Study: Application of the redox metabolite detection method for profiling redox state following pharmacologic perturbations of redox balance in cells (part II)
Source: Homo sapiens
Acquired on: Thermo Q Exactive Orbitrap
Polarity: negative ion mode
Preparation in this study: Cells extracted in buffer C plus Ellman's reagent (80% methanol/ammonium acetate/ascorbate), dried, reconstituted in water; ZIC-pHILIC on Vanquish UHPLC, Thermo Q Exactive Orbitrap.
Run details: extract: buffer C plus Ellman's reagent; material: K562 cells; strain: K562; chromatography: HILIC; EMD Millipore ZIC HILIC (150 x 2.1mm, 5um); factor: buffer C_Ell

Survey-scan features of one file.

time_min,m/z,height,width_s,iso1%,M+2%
5.75,235.122,3.9e5,47,-,-
5.75,456.940,2.8e5,19,-,-
5.75,169.098,1.8e5,43,-,-
5.75,312.172,1.6e5,9,-,-
5.75,418.942,1.5e5,6,-,-
5.75,264.161,1.5e5,9,-,-
5.75,311.995,1.5e5,6,-,-
5.75,293.997,1.2e5,6,-,-
5.75,381.031,1.0e5,6,-,-
5.75,232.974,8.5e4,6,-,-
5.75,316.040,8.5e4,6,-,-
5.75,288.986,6.9e4,13,-,-
5.75,253.145,6.5e4,6,-,-
5.75,227.129,6.4e4,6,-,-
5.79,137.105,9.7e5,17,-,-
5.79,89.034,7.9e5,9,-,-
5.79,89.029,7.3e5,28,-,-
5.79,221.012,7.1e5,5,-,-
5.79,146.046,6.1e5,32,-,-
5.79,125.047,6.0e5,13,-,-
5.79,333.092,4.2e5,24,-,-
5.79,131.084,3.5e5,15,-,-
5.79,89.043,2.5e5,13,-,-
5.79,134.047,1.8e5,41,-,-
5.79,398.967,1.6e5,6,-,-
5.79,80.965,1.4e5,19,-,-
5.79,241.218,1.3e5,20,-,-
5.79,297.883,1.3e5,7,-,-
5.79,289.102,9.2e4,6,-,-
5.79,378.971,7.3e4,6,-,-
5.79,233.981,6.9e4,6,-,-
5.79,395.941,6.7e4,6,-,-
5.79,427.307,6.7e4,9,-,-
5.79,372.970,6.4e4,9,-,-
5.79,224.083,6.2e4,6,-,-
5.83,143.108,9.1e5,120,-,-
5.83,289.037,6.5e5,41,-,-
5.83,217.035,3.1e5,21,-,-
5.83,247.063,3.0e5,11,-,-
5.83,115.040,1.4e5,39,-,-
5.83,295.885,1.3e5,16,-,-
5.83,113.024,9.1e4,9,-,-
5.83,308.990,8.0e4,6,-,-
5.83,254.062,7.4e4,6,-,-
5.83,292.192,7.1e4,11,-,-
5.83,236.125,7.1e4,6,-,-
5.83,267.074,6.7e4,6,-,-
5.83,379.098,6.6e4,13,-,-
5.83,313.165,5.8e4,6,-,-
5.83,249.150,5.6e4,6,-,-
5.83,294.135,5.6e4,6,-,-
5.85,265.148,8.5e4,23,-,-
5.86,237.125,7.9e5,63,-,-
5.86,130.093,5.1e5,13,-,-
5.86,130.082,4.9e5,11,-,-
5.86,99.009,4.6e5,17,-,-
5.86,116.072,4.0e5,15,-,-
5.86,178.072,2.6e5,11,-,-
5.86,130.094,2.5e5,9,-,-
5.86,294.994,2.2e5,21,-,-
5.86,480.072,1.6e5,11,22,-
5.86,422.231,1.3e5,19,-,-
5.86,144.030,1.3e5,26,-,-
5.86,459.328,1.2e5,13,-,-
5.86,304.104,1.0e5,6,-,-
5.86,130.051,8.2e4,32,-,-
5.86,288.054,8.1e4,7,-,-
5.86,297.244,6.7e4,9,-,-
5.86,289.030,6.6e4,9,-,-
5.86,225.088,6.3e4,9,-,-
5.86,675.234,5.9e4,6,-,-
5.86,534.026,5.8e4,9,-,-
5.90,101.061,2.5e5,160,-,-
5.90,112.988,2.5e5,9,-,-
5.90,189.046,1.2e5,9,-,-
5.90,223.029,9.5e4,18,-,-
5.90,157.087,9.1e4,35,-,-
5.90,502.055,9.0e4,11,-,-
5.90,187.098,7.9e4,17,-,-
5.90,226.013,7.8e4,6,-,-
5.90,227.005,7.6e4,6,-,-
5.90,245.039,6.9e4,10,-,-
5.90,261.062,6.3e4,7,-,-
5.90,309.102,6.3e4,6,-,-
5.90,228.205,6.2e4,16,-,-
5.93,165.077,5.4e5,13,-,-
5.93,263.095,2.8e5,7,-,-
5.93,458.903,1.5e5,48,17,-
5.93,820.576,1.4e5,26,-,-
5.93,365.090,1.2e5,13,-,-
5.93,334.095,1.0e5,9,-,-
5.93,290.041,8.1e4,18,-,-
5.93,154.088,8.0e4,28,-,-
5.93,426.968,7.2e4,9,-,-
5.93,238.109,7.1e4,7,-,-
5.97,121.030,6.0e5,47,-,-
5.97,135.971,3.7e5,147,-,-
5.97,196.979,9.9e4,11,-,-
5.97,151.040,9.3e4,32,-,-
5.97,235.040,9.0e4,27,-,-
5.97,338.073,8.3e4,20,-,-
5.97,89.031,7.3e4,13,-,-
5.97,93.035,7.1e4,22,-,-
5.97,174.041,6.0e4,26,-,-
5.97,307.048,5.8e4,15,-,-
6.01,89.022,6.8e5,11,-,-
6.01,429.153,2.6e5,18,22,-
6.01,73.029,2.3e5,32,-,-
6.01,166.023,9.0e4,30,-,-
6.01,105.046,8.6e4,26,-,-
6.01,537.009,8.2e4,20,-,-
6.01,228.000,7.7e4,17,-,-
6.01,385.026,7.5e4,13,-,-
6.01,517.212,6.7e4,19,-,-
6.01,180.034,6.4e4,11,-,-
6.01,422.004,5.9e4,11,-,-
6.01,116.960,5.7e4,24,-,-
6.04,225.065,2.9e5,20,-,-
6.04,812.924,1.1e5,17,-,-
6.04,343.968,1.1e5,42,-,-
6.04,415.010,9.8e4,10,-,-
6.04,122.072,9.4e4,24,-,-
6.04,612.948,8.3e4,13,-,-
6.04,344.043,5.9e4,14,-,-
6.04,387.019,5.8e4,17,-,-
6.08,364.053,2.6e5,15,18,-
6.08,194.991,1.5e5,24,-,-
6.08,643.021,1.4e5,13,-,-
6.08,322.060,1.4e5,13,-,-
6.08,115.004,1.3e5,24,-,-
6.08,525.119,1.1e5,35,-,-
6.08,191.039,9.3e4,28,-,-
6.08,550.106,7.7e4,14,-,-
6.08,179.989,7.2e4,28,-,-
6.08,100.012,7.2e4,17,-,-
6.08,127.077,6.8e4,11,-,-
6.08,114.056,6.2e4,17,-,-
6.10,369.008,7.0e4,18,-,-
6.11,226.997,8.3e5,22,-,-
6.11,383.048,7.3e5,23,13,-
6.11,365.037,3.2e5,17,16,-
6.11,228.994,2.7e5,23,-,-
6.11,608.975,2.1e5,18,22,14
6.11,340.071,1.8e5,15,24,-
6.11,399.082,1.7e5,14,24,-
6.11,116.051,1.4e5,19,-,-
6.11,373.023,1.3e5,19,-,-
6.11,287.008,1.3e5,15,-,-
6.11,355.053,9.9e4,29,-,-
6.11,170.997,8.7e4,24,-,-
6.11,100.040,8.4e4,22,-,-
6.11,208.986,8.3e4,15,-,-
6.11,355.092,6.6e4,10,-,-
6.11,213.186,6.3e4,24,-,-
6.11,414.171,6.2e4,15,-,-
6.11,260.060,6.2e4,12,-,-
6.11,212.003,5.9e4,19,-,-
6.15,85.030,1.0e6,32,-,-
6.15,112.988,8.9e5,15,-,-
6.15,145.014,5.2e5,26,-,-
6.15,214.120,4.7e5,19,-,-
6.15,154.058,3.5e5,17,-,-
6.15,83.014,3.0e5,30,-,-
6.15,177.041,2.1e5,43,-,-
6.15,163.025,2.0e5,39,-,-
6.15,321.047,1.2e5,17,-,-
6.15,264.013,1.0e5,15,-,-
6.15,349.059,9.6e4,14,-,-
6.15,131.024,9.3e4,24,-,-
6.15,377.100,8.4e4,12,-,-
6.15,130.015,8.2e4,26,-,-
6.15,175.014,8.2e4,15,-,-
6.15,168.013,7.7e4,28,-,-
6.15,90.971,7.5e4,28,-,-
6.15,149.043,6.8e4,11,-,-
6.15,171.066,6.1e4,13,-,-
6.17,324.034,3.1e5,21,-,-
6.17,250.033,1.2e5,21,-,-
6.17,384.097,7.3e4,16,-,-
6.19,102.020,3.4e5,22,-,-
6.19,401.058,2.3e5,16,-,-
6.19,354.108,2.2e5,15,20,-
6.19,154.062,9.0e4,28,-,-
6.19,505.132,7.0e4,14,-,-
6.19,204.080,6.0e4,11,-,-
6.21,320.082,6.6e4,15,-,-
6.22,280.044,1.7e5,22,-,-
6.22,567.973,1.5e5,22,24,14
6.22,405.029,5.7e4,20,-,-
6.26,270.102,1.5e5,34,-,-
6.26,148.034,1.5e5,24,-,-
6.26,213.997,9.1e4,13,-,-
6.26,112.012,8.6e4,28,-,-
6.26,834.905,6.7e4,22,-,-
6.26,177.092,6.2e4,22,-,-
6.28,343.096,5.7e4,10,-,-
6.29,685.205,5.0e5,14,37,11
6.29,333.092,4.0e5,13,-,-
6.29,342.097,3.9e5,15,58,-
6.29,183.986,1.5e5,15,-,-
